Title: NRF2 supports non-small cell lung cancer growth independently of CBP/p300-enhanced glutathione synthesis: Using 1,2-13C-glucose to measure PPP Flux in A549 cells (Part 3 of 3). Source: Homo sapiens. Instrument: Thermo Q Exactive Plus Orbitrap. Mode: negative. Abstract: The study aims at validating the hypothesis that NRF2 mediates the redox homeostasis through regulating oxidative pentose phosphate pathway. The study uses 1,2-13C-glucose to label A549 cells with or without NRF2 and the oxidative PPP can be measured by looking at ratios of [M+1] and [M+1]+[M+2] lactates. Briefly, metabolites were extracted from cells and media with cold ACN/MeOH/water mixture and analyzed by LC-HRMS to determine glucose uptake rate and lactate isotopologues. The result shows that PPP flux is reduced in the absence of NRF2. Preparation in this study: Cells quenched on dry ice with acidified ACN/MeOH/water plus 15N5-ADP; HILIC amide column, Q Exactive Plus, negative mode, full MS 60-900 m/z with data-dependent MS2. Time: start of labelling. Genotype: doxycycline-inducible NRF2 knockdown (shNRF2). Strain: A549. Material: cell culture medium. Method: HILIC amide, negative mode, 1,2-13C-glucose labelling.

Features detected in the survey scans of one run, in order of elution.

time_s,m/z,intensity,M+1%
432,116.933,4.0e5,-
433,117.927,1.2e6,-
433,134.046,5.7e5,-
433,142.019,2.9e5,-
434,60.019,2.1e5,-
434,125.899,1.8e5,-
434,217.011,1.2e5,-
436,125.899,1.6e5,-
436,61.971,2.4e5,-
437,96.968,8.1e5,-
437,94.979,1.3e6,-
437,117.927,1.1e6,-
438,155.063,1.1e5,-
438,117.927,1.2e6,-
439,96.968,8.7e5,-
439,116.933,4.1e5,-
439,154.939,1.1e5,-
440,99.924,1.4e5,-
441,154.946,1.4e6,-
441,96.968,8.4e5,-
441,142.019,2.9e5,-
441,61.019,1.5e5,-
441,76.969,1.3e5,-
442,123.901,5.7e5,-
442,125.899,2.0e5,-
442,116.933,3.9e5,-
443,154.938,1.1e5,-
443,125.899,1.9e5,-
444,96.968,8.1e5,-
445,116.933,4.2e5,-
445,125.899,1.7e5,-
446,117.927,1.2e6,-
446,96.976,1.2e5,-
446,125.899,1.8e5,-
447,76.969,1.2e5,-
447,61.019,1.4e5,-
448,96.968,7.9e5,-
448,94.979,1.3e6,-
448,117.927,1.3e6,-
448,142.019,2.9e5,-
